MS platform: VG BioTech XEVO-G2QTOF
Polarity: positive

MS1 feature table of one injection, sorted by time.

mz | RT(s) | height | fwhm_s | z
145.930 | 812 | 4.0e2 | 6 | -
235.869 | 812 | 1.4e2 | 3 | -
208.942 | 812 | 1.3e2 | 4 | -
163.939 | 813 | 4.0e2 | 10 | -
258.886 | 813 | 2.2e2 | 3 | -
169.966 | 813 | 1.4e2 | 3 | -
89.507 | 813 | 1.4e2 | 2 | -
187.964 | 813 | 2.2e2 | 4 | -
182.964 | 813 | 1.7e2 | 2 | -
187.959 | 814 | 1.9e2 | 4 | -
142.963 | 814 | 4.0e2 | 5 | -
117.934 | 814 | 3.5e2 | 17 | -
145.933 | 814 | 1.9e2 | 8 | -
146.936 | 815 | 3.2e2 | 6 | -
164.948 | 815 | 2.0e2 | 1 | -
172.977 | 815 | 1.5e2 | 2 | -
136.954 | 815 | 2.4e2 | 1 | -
161.973 | 815 | 1.8e2 | 3 | -
180.990 | 815 | 1.4e2 | 2 | -
171.994 | 815 | 1.5e2 | 4 | -
89.940 | 815 | 1.3e2 | 3 | -
154.991 | 816 | 2.2e2 | 5 | -
169.974 | 816 | 2.2e2 | 6 | -
258.882 | 816 | 2.1e2 | 2 | -
99.971 | 816 | 1.4e2 | 2 | -
126.957 | 817 | 1.5e2 | 2 | -
184.980 | 818 | 1.3e2 | 2 | -
183.988 | 818 | 1.3e2 | 1 | -
107.950 | 818 | 2.8e2 | 12 | -
172.982 | 819 | 1.4e2 | 3 | -
154.965 | 819 | 1.8e2 | 3 | -
186.982 | 819 | 1.7e2 | 6 | -
164.945 | 819 | 1.7e2 | 3 | -
184.988 | 821 | 2.8e2 | 8 | -
156.964 | 821 | 2.2e2 | 4 | -
100.931 | 821 | 1.4e2 | 6 | -
276.891 | 821 | 1.3e2 | 4 | -
186.951 | 822 | 2.4e2 | 4 | -
136.952 | 822 | 3.8e2 | 5 | -
182.961 | 822 | 2.5e2 | 4 | -
246.866 | 822 | 1.2e2 | 2 | -
184.985 | 822 | 2.9e2 | 7 | -
161.973 | 823 | 1.5e2 | 2 | -
145.926 | 824 | 3.4e2 | 3 | -
126.972 | 824 | 1.5e2 | 3 | -
149.930 | 824 | 1.4e2 | 2 | -
146.941 | 824 | 1.8e2 | 4 | -
161.968 | 825 | 1.9e2 | 4 | -
145.954 | 825 | 1.8e2 | 8 | -
140.999 | 825 | 1.3e2 | 1 | -
187.962 | 826 | 1.8e2 | 4 | -
241.883 | 826 | 1.7e2 | 2 | -
182.964 | 826 | 2.7e2 | 2 | -
156.965 | 826 | 1.9e2 | 3 | -
235.874 | 826 | 1.6e2 | 2 | -
145.933 | 826 | 2.3e2 | 7 | -
117.941 | 827 | 1.3e2 | 4 | -
142.964 | 827 | 3.1e2 | 2 | -
136.947 | 827 | 2.2e2 | 4 | -
187.966 | 827 | 1.4e2 | 3 | -
126.973 | 828 | 1.3e2 | 3 | -
263.866 | 828 | 1.4e2 | 4 | -
154.966 | 828 | 2.4e2 | 3 | -
164.950 | 830 | 3.1e2 | 3 | -
107.953 | 830 | 2.0e2 | 3 | -
186.983 | 830 | 1.8e2 | 4 | -
161.972 | 830 | 1.4e2 | 5 | -
128.953 | 831 | 3.5e2 | 7 | -
117.931 | 831 | 1.6e2 | 3 | -
186.980 | 831 | 1.5e2 | 6 | -
100.932 | 831 | 2.0e2 | 6 | -
172.976 | 831 | 1.4e2 | 3 | -
276.899 | 832 | 1.3e2 | 2 | -
182.959 | 832 | 1.2e2 | 4 | -
154.988 | 833 | 1.4e2 | 5 | -
172.956 | 833 | 1.3e2 | 4 | -
139.962 | 833 | 3.7e2 | 3 | -
126.966 | 834 | 1.2e2 | 4 | -
136.951 | 835 | 3.0e2 | 5 | -
100.931 | 835 | 1.5e2 | 2 | -
140.995 | 835 | 1.2e2 | 2 | -
143.963 | 836 | 3.2e2 | 2 | -
161.974 | 836 | 1.6e2 | 2 | -
182.963 | 836 | 1.6e2 | 4 | -
107.947 | 839 | 1.5e2 | 5 | -
117.934 | 839 | 2.6e2 | 7 | -
184.982 | 839 | 2.2e2 | 6 | -
107.950 | 840 | 2.8e2 | 6 | -
164.950 | 840 | 1.8e2 | 6 | -
241.882 | 840 | 1.4e2 | 3 | -
156.968 | 840 | 1.3e2 | 5 | -
143.956 | 841 | 3.7e2 | 7 | -
97.965 | 842 | 2.3e2 | 1 | -
263.869 | 842 | 1.9e2 | 3 | -
154.966 | 842 | 1.8e2 | 6 | -
187.964 | 842 | 2.5e2 | 2 | -
154.993 | 842 | 1.5e2 | 2 | -
235.863 | 842 | 1.2e2 | 2 | -
107.952 | 843 | 1.6e2 | 2 | -
154.964 | 843 | 1.3e2 | 3 | -
